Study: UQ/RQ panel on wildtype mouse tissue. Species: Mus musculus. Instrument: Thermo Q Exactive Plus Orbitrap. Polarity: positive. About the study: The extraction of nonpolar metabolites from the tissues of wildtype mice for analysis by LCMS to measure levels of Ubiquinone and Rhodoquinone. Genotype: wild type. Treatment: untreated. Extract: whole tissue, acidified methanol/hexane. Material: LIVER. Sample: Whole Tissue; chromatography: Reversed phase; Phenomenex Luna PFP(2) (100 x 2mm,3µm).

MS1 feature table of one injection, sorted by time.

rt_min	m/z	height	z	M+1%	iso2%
9.87	810.596	2.0e4	-	-	-
9.87	950.319	1.6e4	-	-	-
9.87	768.912	3.1e4	-	-	-
9.87	832.436	2.2e4	-	-	-
9.87	956.338	1.5e4	-	-	-
9.88	741.954	2.4e4	-	-	-
9.88	833.435	1.4e4	-	-	-
9.89	985.293	1.6e4	-	-	-
9.89	981.298	1.5e4	-	-	-
9.89	934.361	1.3e4	-	-	-
9.89	885.441	1.7e4	-	-	-
9.89	805.995	1.4e4	-	-	-
9.90	850.462	1.8e4	-	-	-
9.90	814.532	2.3e4	-	-	-
9.90	862.423	1.9e4	-	-	-
9.91	784.496	2.1e4	-	-	-
9.91	832.434	1.7e4	-	-	-
9.91	955.339	1.4e4	-	-	-
9.91	954.341	1.5e4	-	-	-
9.91	779.485	1.4e4	-	-	-
9.92	885.439	1.4e4	-	-	-
9.92	760.442	2.0e4	-	-	-
9.92	980.293	1.9e4	-	-	-
9.92	945.320	1.3e4	-	-	-
9.93	884.431	1.5e4	-	-	-
9.93	765.149	1.6e4	-	-	-
9.93	810.597	1.5e4	-	-	-
9.93	862.434	1.8e4	-	-	-
9.93	905.447	1.5e4	-	-	-
9.93	845.457	1.4e4	-	-	-
9.93	948.316	1.5e4	-	-	-
9.94	876.558	2.3e4	-	-	-
9.94	743.535	1.6e4	-	-	-
9.95	823.446	1.9e4	-	-	-
9.95	844.454	2.4e4	-	-	-
9.95	883.424	2.2e4	-	-	-
9.95	702.513	1.5e4	-	-	-
9.95	879.394	2.4e4	-	-	-
9.96	765.751	3.3e4	-	-	-
9.96	859.547	2.8e4	-	-	-
9.96	890.464	2.7e4	-	-	-
9.96	832.452	1.7e4	-	-	-
9.96	913.450	1.6e4	-	-	-
9.96	805.490	1.9e4	2	59	-
9.97	882.412	3.1e4	-	-	-
9.97	902.409	1.4e4	-	-	-
9.97	825.459	1.4e4	-	-	-
9.97	828.487	2.0e4	-	-	-
9.98	852.424	1.5e4	-	-	-
9.98	860.558	1.5e4	-	-	-
9.99	882.430	2.0e4	-	-	-
9.99	877.563	1.6e4	-	-	-
9.99	796.999	1.5e4	-	-	-
9.99	891.461	1.3e4	-	-	-
9.99	885.562	1.4e4	-	-	-
9.99	879.391	2.3e4	-	-	-
10.00	936.355	1.6e4	-	-	-
10.00	893.463	1.6e4	-	-	-
10.00	913.451	1.6e4	-	-	-
10.01	927.430	1.6e4	-	-	-
10.01	878.410	2.3e4	-	-	-
10.01	869.451	1.6e4	-	-	-
10.01	924.402	1.4e4	-	-	-
10.02	893.470	3.1e4	-	-	-
10.02	815.529	1.5e4	-	-	-
10.02	760.478	3.2e4	1	59	-
10.02	934.432	3.3e4	1	45	43
10.02	882.536	3.3e4	-	-	-
10.02	853.472	1.6e4	-	-	-
10.02	883.529	1.5e4	-	-	-
10.02	926.407	1.3e4	-	-	-
10.03	870.454	3.2e4	1	54	-
10.03	928.428	1.6e4	-	-	-
10.03	893.462	2.8e4	1	71	-
10.03	920.461	1.7e4	-	-	-
10.03	907.538	2.8e4	1	51	-
10.03	971.469	1.3e4	-	-	-
10.03	758.468	1.3e4	-	-	-
10.03	852.473	3.2e4	-	-	-
10.03	938.437	1.7e4	-	-	-
10.04	887.430	3.4e4	1	73	57
10.04	892.460	2.8e4	-	-	-
10.04	912.443	1.8e4	-	-	-
10.04	916.448	1.8e4	-	-	-
10.05	852.482	1.7e4	-	-	-
10.06	902.598	2.3e4	-	-	-
10.06	800.462	2.0e4	-	-	-
10.07	830.514	1.8e4	-	-	-
10.07	897.482	1.6e4	-	-	-
10.07	902.412	1.4e4	1	69	-
10.08	878.403	1.5e4	-	-	-
10.08	708.496	1.4e4	-	-	-
10.08	881.503	2.0e4	-	-	-
10.08	810.490	1.9e4	-	-	-
10.08	832.488	1.4e4	-	-	-
10.08	876.393	2.0e4	-	-	-
10.09	860.432	2.0e4	-	-	-
10.09	836.544	1.3e4	-	-	-
10.10	753.526	2.3e4	-	-	-
10.10	880.423	2.1e4	-	-	-
10.10	810.603	1.6e4	-	-	-
10.10	702.513	1.5e4	-	-	-
10.11	881.530	2.6e4	-	-	-
10.11	890.457	2.6e4	-	-	-
10.11	876.404	2.0e4	1	51	-
10.11	823.446	1.7e4	-	-	-
10.11	847.460	1.6e4	-	-	-
10.11	785.475	1.3e4	-	-	-
10.11	838.442	1.9e4	-	-	-
10.11	858.419	1.4e4	-	-	-
10.12	886.411	2.3e4	-	-	-
10.12	859.425	2.4e4	-	-	-
10.13	885.570	2.5e4	-	-	-
10.13	765.751	2.4e4	-	-	-
10.13	832.488	1.4e4	-	-	-
10.13	857.409	2.7e4	-	-	-
10.14	776.525	1.7e4	-	-	-
10.14	880.429	2.3e4	-	-	-
10.14	891.463	1.4e4	-	-	-
10.14	734.567	1.4e4	-	-	-
10.15	783.494	2.4e4	-	-	-
10.15	862.438	1.4e4	-	-	-
10.15	878.404	1.4e4	-	-	-
10.15	783.996	1.8e4	-	-	-
10.15	858.411	1.6e4	-	-	-
10.15	797.002	1.4e4	-	-	-
10.16	862.431	1.5e4	-	-	-
10.17	779.473	2.2e4	-	-	-
10.17	860.539	1.8e4	-	-	-
10.18	826.479	1.4e4	-	-	-
10.18	741.955	1.6e4	-	-	-
10.18	703.573	1.3e4	-	-	-
10.19	651.526	1.7e4	-	-	-
10.19	880.447	1.5e4	-	-	-
10.19	874.488	1.4e4	-	-	-
10.19	759.427	2.6e4	-	-	-
10.19	771.495	1.8e4	-	-	-
10.19	764.979	1.4e4	-	-	-
10.20	779.484	1.7e4	-	-	-
10.20	740.301	1.5e4	-	-	-
10.21	860.432	1.6e4	-	-	-
10.22	880.436	1.6e4	-	-	-
10.23	729.528	1.7e4	-	-	-
10.23	857.423	1.5e4	-	-	-
10.24	862.428	1.4e4	-	-	-
10.24	886.431	1.4e4	-	-	-
10.24	794.558	1.5e4	-	-	-
10.25	860.540	1.8e4	-	-	-
10.26	881.514	1.7e4	-	-	-
10.26	855.424	1.6e4	-	-	-
10.26	836.545	1.4e4	-	-	-
10.26	771.997	1.4e4	-	-	-
10.27	810.601	1.9e4	-	-	-
10.27	881.500	1.6e4	-	-	-
10.28	860.538	1.6e4	-	-	-
10.28	903.580	2.1e4	-	-	-
10.28	611.184	1.7e4	-	-	-
10.28	610.185	2.6e4	-	-	-
10.28	877.565	2.2e4	-	-	-
10.28	880.448	1.4e4	-	-	-
10.29	886.574	1.8e4	-	-	-
10.29	779.483	2.0e4	-	-	-
10.31	881.500	1.5e4	-	-	-
10.31	740.742	3.0e4	-	-	-
10.31	826.486	1.3e4	-	-	-
10.32	741.799	1.4e4	-	-	-
10.32	903.590	2.0e4	-	-	-
10.34	790.236	1.5e4	-	-	-
10.34	765.235	1.9e4	-	-	-
10.34	692.515	1.9e4	-	-	-
10.35	779.482	1.5e4	-	-	-
10.35	860.541	1.5e4	-	-	-
10.35	881.499	1.5e4	-	-	-
10.36	903.590	2.0e4	-	-	-
10.37	740.797	3.4e4	-	-	-
10.37	810.623	1.5e4	-	-	-
10.37	735.429	1.7e4	-	-	-
10.37	814.543	2.3e4	-	-	-
10.37	810.495	1.5e4	-	-	-
10.37	857.427	1.4e4	-	-	-
10.38	854.427	2.1e4	-	-	-
10.38	881.509	1.8e4	-	-	-
10.39	856.410	1.9e4	1	38	-
10.39	814.530	1.9e4	-	-	-
10.39	785.004	1.3e4	-	-	-
10.39	740.303	2.7e4	-	-	-
10.40	836.536	1.3e4	-	-	-
10.41	794.437	1.6e4	-	-	-
10.41	903.589	2.3e4	-	-	-
10.41	856.431	1.7e4	-	-	-
10.41	796.447	1.7e4	-	-	-
10.41	778.484	2.3e4	-	-	-
10.42	810.607	1.4e4	-	-	-
10.42	740.248	3.2e4	-	-	-
10.42	838.438	1.4e4	-	-	-
10.43	795.443	1.5e4	-	-	-
10.43	810.477	2.0e4	-	-	-
10.43	779.483	1.8e4	2	54	-
10.43	830.425	1.7e4	-	-	-
10.43	903.581	2.1e4	-	-	-
10.43	861.545	1.4e4	-	-	-
10.44	860.539	1.4e4	-	-	-
10.45	856.413	2.2e4	-	-	-
10.45	860.556	1.7e4	-	-	-
10.45	854.401	2.2e4	-	-	-
10.45	832.244	1.4e4	-	-	-
10.46	863.440	1.3e4	-	-	-
10.46	886.554	1.5e4	-	-	-
10.46	794.428	2.1e4	-	-	-
10.46	857.432	1.4e4	1	84	-
10.47	778.457	2.6e4	-	-	-
10.47	836.545	1.5e4	-	-	-
10.48	859.553	2.8e4	-	-	-
10.48	810.495	1.7e4	-	-	-
10.48	903.591	1.9e4	-	-	-
10.48	860.536	1.3e4	-	-	-
10.50	772.506	1.8e4	-	-	-
10.51	779.484	1.5e4	-	-	-
10.51	704.576	1.6e4	-	-	-
10.51	856.433	1.6e4	-	-	-
10.51	785.004	1.3e4	-	-	-
10.52	881.508	1.5e4	-	-	-
10.52	886.554	1.7e4	-	-	-
10.53	770.535	2.0e4	-	-	-
10.53	860.537	1.3e4	-	-	-
10.54	878.570	1.6e4	-	-	-
10.54	785.490	1.7e4	-	-	-
10.55	903.589	2.1e4	-	-	-
10.55	770.548	1.9e4	-	-	-
10.56	794.441	1.6e4	-	-	-
10.56	704.583	2.2e4	-	-	-
10.56	778.475	2.0e4	-	-	-
10.56	881.504	1.4e4	-	-	-
10.57	760.587	2.2e4	-	-	-
10.57	770.536	1.8e4	-	-	-
10.58	764.813	2.2e4	-	-	-
10.58	881.513	1.5e4	-	-	-
10.59	704.575	1.6e4	-	-	-
10.60	778.478	2.1e4	1	68	-
10.60	826.489	1.6e4	-	-	-
10.60	810.499	1.9e4	-	-	-
10.61	770.531	1.9e4	-	-	-
10.61	856.495	1.3e4	-	-	-
10.61	860.540	1.5e4	-	-	-
10.62	780.485	1.5e4	-	-	-
10.63	878.571	1.6e4	-	-	-
10.63	859.528	2.0e4	-	-	-
10.63	886.570	1.7e4	-	-	-
10.63	830.490	1.4e4	-	-	-
10.64	724.525	2.0e4	-	-	-
10.65	859.554	2.6e4	-	-	-
10.65	766.305	2.1e4	-	-	-
10.65	770.549	2.1e4	-	-	-
10.66	826.495	1.7e4	-	-	-
10.66	804.481	3.3e4	-	-	-
10.66	810.499	2.1e4	-	-	-
10.67	862.425	1.4e4	-	-	-
10.67	810.478	2.4e4	-	-	-
10.67	881.522	1.5e4	-	-	-
10.69	766.768	1.9e4	-	-	-
10.69	886.553	1.8e4	-	-	-
10.69	865.449	1.7e4	-	-	-
10.69	830.493	1.4e4	-	-	-
10.69	770.538	2.0e4	-	-	-
10.70	856.434	1.7e4	-	-	-
10.71	859.555	2.1e4	-	-	-
10.71	794.443	1.9e4	-	-	-
10.72	766.828	2.5e4	-	-	-
10.72	794.426	1.9e4	-	-	-
10.72	778.528	3.4e4	-	-	-
10.72	862.442	1.4e4	-	-	-
10.72	818.442	2.5e4	-	-	-
10.72	770.551	1.9e4	-	-	-
10.73	795.443	1.4e4	-	-	-
10.74	828.496	1.8e4	-	-	-
10.75	881.506	1.4e4	-	-	-
10.75	779.535	1.6e4	-	-	-
10.75	834.501	1.3e4	-	-	-
10.77	794.442	1.6e4	-	-	-
10.79	859.537	1.9e4	-	-	-
10.79	903.591	2.0e4	-	-	-
10.79	856.437	1.5e4	-	-	-
10.79	817.559	1.9e4	-	-	-
10.80	770.552	1.8e4	-	-	-
10.81	770.540	1.8e4	-	-	-
10.82	800.470	1.4e4	-	-	-
10.82	764.234	1.3e4	-	-	-
10.82	858.433	1.4e4	-	-	-
10.83	857.425	1.3e4	-	-	-
10.84	859.540	1.5e4	-	-	-
10.84	856.432	1.6e4	-	-	-
10.85	770.552	1.7e4	-	-	-
10.86	826.477	1.3e4	-	-	-
10.88	760.587	1.6e4	-	-	-
10.88	888.437	1.4e4	-	-	-
10.89	786.603	1.6e4	-	-	-
10.89	770.540	1.5e4	-	-	-
10.90	858.420	2.2e4	-	-	-
10.91	826.461	2.0e4	-	-	-
10.91	860.430	1.6e4	1	80	-
10.91	802.461	1.8e4	1	37	-
10.92	846.461	3.2e4	-	-	-
10.92	856.429	1.7e4	1	78	-
10.92	832.428	1.6e4	-	-	-
10.92	970.383	1.4e4	-	-	-
10.93	848.461	3.0e4	-	-	-
10.93	774.409	2.3e4	-	-	-
10.93	867.448	1.7e4	-	-	-
10.94	833.428	1.3e4	-	-	-
10.94	870.459	1.3e4	-	-	-
10.94	774.434	2.5e4	1	35	-
10.94	834.426	1.3e4	-	-	-
10.95	868.456	1.3e4	-	-	-
10.95	891.448	1.7e4	-	-	-
10.96	847.461	2.7e4	-	-	-
10.96	835.438	1.4e4	-	-	-
10.96	740.249	1.3e4	-	-	-
10.96	971.386	1.3e4	1	89	-
10.97	860.433	1.7e4	-	-	-
10.97	857.421	1.6e4	-	-	-
10.97	843.448	1.6e4	1	77	-
10.97	869.460	2.0e4	-	-	-
10.98	810.617	1.3e4	-	-	-
10.98	859.430	2.1e4	-	-	-
10.99	864.438	1.5e4	-	-	-
11.01	770.549	1.4e4	-	-	-
11.01	876.560	1.7e4	-	-	-
11.02	740.249	1.3e4	-	-	-
11.03	858.426	1.4e4	-	-	-
11.03	859.428	1.4e4	-	-	-
11.04	864.446	1.4e4	-	-	-
11.05	801.479	1.4e4	-	-	-
11.05	808.485	1.3e4	-	-	-
11.05	760.604	1.5e4	-	-	-
11.05	776.548	1.5e4	-	-	-
11.05	650.524	1.6e4	-	-	-
11.06	784.482	1.7e4	-	-	-
11.06	813.523	1.5e4	-	-	-
11.07	850.487	2.4e4	-	-	-
11.07	808.485	1.5e4	-	-	-
11.08	876.560	1.9e4	1	58	-
11.09	813.524	1.9e4	-	-	-
11.10	800.459	2.5e4	-	-	-
11.10	828.493	1.7e4	-	-	-
11.11	805.490	1.9e4	-	-	-
11.11	859.531	1.5e4	-	-	-
11.11	816.577	1.9e4	-	-	-
11.11	851.491	1.4e4	-	-	-
11.12	784.496	1.7e4	-	-	-
11.13	828.493	1.5e4	-	-	-
11.14	810.496	1.3e4	-	-	-
11.14	876.568	1.8e4	-	-	-
11.14	864.436	1.6e4	-	-	-
11.15	800.471	2.2e4	-	-	-
11.15	859.547	1.4e4	-	-	-
11.16	754.534	1.6e4	1	59	-
11.17	816.576	1.9e4	-	-	-
11.19	649.517	1.8e4	-	-	-
11.20	828.505	1.4e4	-	-	-
11.21	826.479	1.7e4	-	-	-
11.21	754.536	1.6e4	1	69	-
11.21	864.444	1.8e4	-	-	-
11.21	776.547	1.6e4	-	-	-
11.21	780.541	1.5e4	-	-	-
11.23	776.554	1.9e4	-	-	-
11.23	816.443	1.6e4	-	-	-
11.24	876.562	1.6e4	-	-	-
11.25	816.576	1.8e4	1	46	-
11.26	808.484	1.3e4	-	-	-
11.26	780.542	1.5e4	-	-	-
11.27	780.532	1.4e4	-	-	-
11.27	800.473	2.1e4	-	-	-
11.29	818.441	1.7e4	-	-	-
11.30	794.563	1.6e4	-	-	-
11.30	864.437	1.8e4	-	-	-
11.31	816.557	1.7e4	-	-	-
11.32	840.442	1.9e4	-	-	-
11.32	816.422	1.5e4	-	-	-
11.33	864.449	1.5e4	-	-	-
11.34	746.522	1.5e4	-	-	-
11.36	816.445	1.5e4	1	72	-
11.36	800.473	1.5e4	-	-	-
11.37	760.600	1.6e4	-	-	-
11.38	746.524	1.4e4	-	-	-
11.38	780.532	1.6e4	-	-	-
11.39	816.422	1.7e4	-	-	-
11.39	864.441	1.9e4	-	-	-
11.39	859.529	1.3e4	-	-	-
11.42	794.560	1.7e4	-	-	-
11.43	780.530	1.4e4	-	-	-
11.43	864.439	1.6e4	-	-	-
11.44	752.532	1.8e4	-	-	-
11.44	859.542	1.7e4	1	48	-
11.45	752.541	1.9e4	-	-	-
11.45	760.602	1.6e4	-	-	-
11.45	746.517	1.7e4	-	-	-
11.47	800.479	1.6e4	-	-	-
